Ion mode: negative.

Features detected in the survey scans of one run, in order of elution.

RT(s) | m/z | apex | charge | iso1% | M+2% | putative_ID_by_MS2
34 | 187.109 | 1.0e7 | - | - | - | C8H15N2O3-
34 | 78.985 | 4.4e7 | - | - | - |
34 | 260.126 | 2.7e7 | 1 | 12 | - |
34 | 217.120 | 1.7e7 | 1 | 11 | - |
34 | 163.061 | 1.7e7 | 1 | 9 | - | C6H11O5-
34 | 231.099 | 1.4e7 | 1 | 10 | - | C9H15N2O5-
34 | 393.154 | 8.4e6 | 1 | 13 | - |
35 | 110.957 | 4.0e7 | - | - | - |
35 | 244.131 | 1.7e7 | 1 | 12 | - |
35 | 359.158 | 1.5e7 | 1 | 17 | - |
35 | 433.158 | 8.9e6 | - | - | - |
35 | 278.125 | 7.6e6 | 1 | 13 | - | C11H20NO7-
35 | 128.034 | 1.2e9 | 1 | 6 | 1 | C5H6NO3-
35 | 191.020 | 4.2e8 | 1 | 8 | 2 | Citric acid, C6H8O7 [M-H]-
35 | 215.068 | 1.4e8 | 1 | 10 | 1 |
35 | 89.024 | 1.1e8 | 1 | 5 | - |
35 | 243.063 | 1.1e8 | 1 | 11 | 2 | C9H11N2O6-
35 | 147.029 | 9.3e7 | 1 | 7 | - | C5H7O5-
35 | 290.089 | 8.2e7 | 1 | 14 | 2 | C11H16NO8-
35 | 148.043 | 4.2e7 | - | - | - |
35 | 185.057 | 4.1e7 | 1 | 8 | - | C7H9N2O4-
35 | 111.008 | 3.6e7 | 1 | 6 | - |
35 | 305.019 | 3.1e7 | 1 | 12 | - |
35 | 256.095 | 3.0e7 | 1 | 10 | - |
35 | 328.046 | 2.4e7 | 1 | 12 | - |
35 | 271.991 | 2.2e7 | 1 | 7 | 7 | C6H10NO7S2-
35 | 126.952 | 2.1e7 | 1 | 8 | 10 | CH3O3S2-
35 | 346.057 | 2.0e7 | 1 | 11 | - |
35 | 174.041 | 1.8e7 | 1 | 7 | - |
35 | 200.056 | 1.8e7 | 1 | 9 | - | C8H10NO5-
35 | 129.019 | 1.8e7 | 1 | 7 | - |
35 | 111.019 | 1.6e7 | - | - | - |
35 | 323.029 | 1.5e7 | - | - | - |
35 | 122.024 | 1.5e7 | 1 | 7 | - | C6H4NO2-
35 | 160.061 | 1.3e7 | - | - | - | C6H10NO4-
35 | 153.066 | 1.2e7 | - | - | - | C7H9N2O2-
35 | 474.185 | 1.2e7 | 1 | 20 | - |
35 | 332.147 | 1.2e7 | 1 | 14 | - |
35 | 87.008 | 1.1e7 | - | - | - | C3H3O3-
35 | 134.047 | 1.1e7 | - | - | - |
35 | 141.066 | 1.1e7 | - | - | - |
35 | 311.002 | 9.1e6 | - | - | - |
35 | 185.046 | 8.6e6 | - | - | - |
35 | 175.025 | 7.9e6 | - | - | - | C6H7O6-
35 | 372.106 | 7.5e6 | 1 | 17 | - |
35 | 171.077 | 7.3e6 | - | - | - |
35 | 275.072 | 7.2e6 | - | - | - |
35 | 362.051 | 7.0e6 | - | - | - |
36 | 96.959 | 7.8e7 | - | - | - |
36 | 151.026 | 1.5e7 | 1 | 6 | - |
36 | 233.105 | 1.3e7 | 1 | 14 | - |
36 | 258.147 | 8.6e6 | - | - | - |
36 | 133.050 | 8.5e7 | 1 | 7 | - |
36 | 344.041 | 3.9e7 | 1 | 12 | - |
36 | 177.040 | 3.8e7 | 1 | 7 | - | C6H9O6-
36 | 245.115 | 1.0e7 | 1 | 13 | - |
37 | 188.056 | 2.5e7 | 1 | 7 | - | N-acetyl-dl-glutamic acid, C7H11NO5 [M-H]-
37 | 180.066 | 1.2e7 | 1 | 6 | - | C9H10NO3-
38 | 102.055 | 8.1e6 | - | - | - | C4H8NO2-
39 | 96.969 | 4.0e7 | - | - | - |
39 | 112.985 | 3.0e8 | 1 | 3 | 1 |
39 | 173.093 | 1.5e7 | 1 | 7 | - | C7H13N2O3-
40 | 206.997 | 9.6e6 | 1 | 7 | - | C6H7O6S-
40 | 118.050 | 9.4e6 | - | - | - | C4H9NO3 [M-H]-
40 | 229.083 | 2.5e7 | 1 | 12 | - |
40 | 387.115 | 8.1e6 | 1 | 17 | - |
42 | 257.079 | 4.9e7 | 1 | 12 | 2 | C10H13N2O6-
43 | 173.009 | 1.2e7 | 1 | 8 | - |
45 | 78.985 | 2.5e7 | - | - | - |
46 | 91.003 | 2.7e7 | - | - | - |
47 | 91.003 | 3.1e7 | - | - | - |
47 | 115.003 | 1.2e7 | 1 | 5 | - | C4H3O4-
48 | 118.022 | 1.3e7 | - | - | - |
50 | 73.029 | 1.9e7 | - | - | - |
52 | 118.022 | 1.7e7 | - | - | - |
52 | 268.045 | 9.8e6 | 1 | 10 | - |
55 | 78.985 | 3.0e7 | - | - | - |
55 | 256.095 | 1.3e7 | 1 | 12 | - |
55 | 305.019 | 1.6e7 | 1 | 11 | - |
55 | 279.061 | 1.6e7 | - | - | - |
55 | 170.046 | 8.4e6 | 1 | 9 | - | C7H8NO4-
56 | 128.034 | 5.7e8 | - | - | - | C5H6NO3-
56 | 89.024 | 3.9e7 | - | - | - |
56 | 227.961 | 2.1e7 | - | - | - |
57 | 73.029 | 1.6e7 | - | - | - |
58 | 177.040 | 2.4e7 | - | - | - |
58 | 199.073 | 1.2e8 | 1 | 11 | 1 | C8H11N2O4-
58 | 290.089 | 3.4e7 | 1 | 12 | 2 | C11H16NO8-
58 | 200.057 | 8.5e6 | 1 | 10 | - |
59 | 91.003 | 3.4e7 | - | - | - |
59 | 155.082 | 1.2e7 | 1 | 8 | - | C7H11N2O2-
59 | 187.109 | 9.8e6 | - | - | - | C8H15N2O3-
59 | 298.998 | 7.9e6 | 1 | 13 | - |
59 | 73.029 | 2.2e7 | - | - | - |
59 | 323.029 | 7.7e6 | 1 | 12 | - |
60 | 188.056 | 1.7e7 | 1 | 9 | - | N-acetyl-dl-glutamic acid, C7H11NO5 [M-H]-
61 | 245.115 | 6.9e6 | - | - | - |
61 | 117.018 | 6.0e8 | - | - | - |
62 | 78.985 | 1.9e7 | - | - | - |
62 | 233.105 | 1.6e7 | 1 | 14 | - | C11H13N4O2-
62 | 73.029 | 2.7e7 | - | - | - |
62 | 151.026 | 2.5e7 | 1 | 6 | - |
62 | 173.093 | 2.2e7 | 1 | 9 | - | C7H13N2O3-
62 | 217.120 | 1.2e7 | - | - | - |
62 | 99.008 | 1.1e7 | - | - | - |
63 | 91.003 | 3.2e7 | - | - | - |
63 | 258.147 | 1.3e7 | - | - | - |
63 | 118.022 | 2.7e7 | - | - | - |
64 | 346.057 | 1.2e7 | 1 | 12 | - | 3'-AMP, C10H14N5O7P [M-H]-
65 | 180.067 | 1.4e7 | 1 | 12 | - | C9H10NO3-
65 | 257.029 | 8.3e6 | 1 | 12 | - |
69 | 154.062 | 1.4e7 | 1 | 8 | - | histidine, C6H9N3O2 [M-H]-
69 | 196.023 | 9.3e6 | 1 | 7 | - |
69 | 173.104 | 1.1e7 | 1 | 6 | - | C6H13N4O2-
69 | 372.106 | 7.2e6 | - | - | - |
70 | 130.050 | 1.3e7 | - | - | - | C5H8NO3-
70 | 104.035 | 1.0e7 | - | - | - | C3H6NO3-
71 | 131.046 | 1.1e7 | 1 | 6 | - |
72 | 328.046 | 3.2e7 | 1 | 10 | 2 |
72 | 362.052 | 8.1e6 | 1 | 11 | - |
73 | 132.030 | 3.9e7 | 1 | 5 | - | C4H6NO4-
74 | 119.034 | 8.9e6 | - | - | - | C4H7O4-
74 | 146.045 | 6.8e7 | 1 | 7 | - | C5H9NO4 [M-H]-
76 | 229.083 | 3.2e7 | 1 | 10 | - |
76 | 78.958 | 1.0e7 | - | - | - |
77 | 96.969 | 3.2e7 | - | - | - |
77 | 171.006 | 2.3e7 | 1 | 4 | 16 | C3H8O6P-
77 | 89.023 | 2.2e7 | - | - | - |
77 | 227.961 | 9.3e6 | - | - | - |
78 | 195.051 | 4.4e7 | 1 | 8 | - | C6H12O7 [M-H]-
80 | 91.003 | 3.4e7 | - | - | - |
80 | 78.985 | 1.8e7 | - | - | - |
80 | 257.078 | 7.7e7 | 1 | 12 | 2 | C10H13N2O6-
81 | 134.894 | 8.2e6 | - | - | - |
83 | 344.040 | 8.7e7 | - | - | - |
83 | 161.045 | 3.1e7 | 1 | 7 | - | C6H9O5-
84 | 298.998 | 1.9e7 | 1 | 14 | - |
84 | 199.072 | 1.8e8 | 1 | 10 | 1 | C8H11N2O4-
84 | 155.082 | 1.5e7 | 1 | 8 | - | C7H11N2O2-
85 | 399.152 | 9.6e6 | 1 | 18 | - | C16H23N4O8-
85 | 259.130 | 2.8e7 | 1 | 12 | - |
85 | 201.124 | 1.2e7 | 1 | 9 | - | C9H17N2O3-
85 | 460.205 | 1.1e7 | 1 | 22 | - |
85 | 360.141 | 1.1e7 | 1 | 14 | - |
85 | 403.183 | 9.3e6 | 1 | 17 | - |
85 | 483.293 | 8.6e6 | 1 | 19 | - |
85 | 379.172 | 8.6e6 | 1 | 17 | - |
85 | 130.087 | 6.7e7 | - | - | - | C6H12NO2-
85 | 345.178 | 4.6e7 | 1 | 16 | - |
85 | 301.152 | 4.1e7 | 1 | 14 | 2 | C12H21N4O5-
85 | 292.140 | 3.2e7 | 1 | 13 | - |
85 | 304.151 | 2.7e7 | 1 | 14 | - |
85 | 288.156 | 1.1e7 | 1 | 14 | - |
85 | 487.215 | 9.0e6 | 1 | 15 | - |
85 | 315.167 | 7.4e6 | 1 | 14 | - |
86 | 134.046 | 2.7e7 | 1 | 7 | - | C5H4N5-
86 | 575.231 | 2.6e7 | 1 | 27 | 7 |
86 | 312.095 | 2.3e7 | 1 | 12 | 9 |
86 | 488.199 | 2.0e7 | 1 | 23 | - |
86 | 303.962 | 2.0e7 | 1 | 6 | 13 |
86 | 359.157 | 1.5e7 | 1 | 13 | - |
86 | 241.083 | 1.4e7 | 1 | 11 | - |
86 | 249.055 | 1.4e7 | 1 | 11 | - | C8H13N2O5S-
86 | 202.108 | 1.3e7 | 1 | 10 | - | C9H16NO4-
86 | 286.141 | 1.3e7 | 1 | 14 | - | C12H20N3O5-
86 | 210.088 | 1.2e7 | 1 | 10 | - | C9H12N3O3-
86 | 387.188 | 1.2e7 | 1 | 17 | - |
86 | 282.084 | 1.2e7 | 1 | 10 | - | Guanosine, C10H13N5O5 [M-H]-
86 | 150.041 | 1.1e7 | 1 | 7 | - |
86 | 345.044 | 1.0e7 | - | - | - |
86 | 205.035 | 1.0e7 | - | - | - | 2-methylcitrate, C7H10O7 [M-H]-
86 | 559.236 | 9.9e6 | 1 | 25 | - |
86 | 313.053 | 8.8e6 | 1 | 11 | - | C9H17N2O6S2-
86 | 299.088 | 8.4e6 | 1 | 11 | - | C12H15N2O7-
86 | 704.237 | 8.3e6 | 1 | 20 | - |
86 | 285.073 | 8.2e6 | 1 | 16 | - |
86 | 330.167 | 8.2e6 | - | - | - |
86 | 540.171 | 7.7e6 | 1 | 21 | - | C18H31N5O12P-
86 | 228.099 | 6.9e6 | - | - | - | C9H14N3O4-
86 | 158.924 | 5.7e7 | - | - | - |
86 | 187.108 | 1.6e7 | 1 | 8 | - |
86 | 324.529 | 1.0e7 | 2 | 21 | - |
86 | 129.018 | 9.3e6 | - | - | - |
86 | 79.956 | 9.3e6 | - | - | - |
86 | 160.920 | 8.9e6 | - | - | - |
86 | 386.120 | 8.6e6 | 1 | 14 | - | C15H20N3O9-
87 | 650.064 | 8.0e6 | 1 | 22 | - |
87 | 249.136 | 1.3e7 | 1 | 13 | - |
87 | 202.072 | 8.4e6 | 1 | 10 | - | C8H12NO5-
88 | 211.072 | 1.7e7 | 1 | 9 | - |
88 | 229.119 | 1.5e7 | 1 | 11 | - |
88 | 346.162 | 1.4e7 | 1 | 16 | - |
88 | 237.088 | 8.5e6 | 1 | 13 | - | Gly-Tyr, C11H14N2O4 [M-H]-
89 | 252.147 | 1.1e7 | 1 | 13 | - |
90 | 147.065 | 3.7e7 | 1 | 8 | - | C6H11O4-
91 | 461.189 | 1.3e7 | 1 | 19 | - |
92 | 463.150 | 1.5e7 | 1 | 18 | 4 |
93 | 421.183 | 1.2e7 | - | - | - | C17H29N2O10-
99 | 277.119 | 1.3e7 | 1 | 16 | - |
99 | 349.162 | 8.6e6 | 1 | 17 | - | C14H25N2O8-
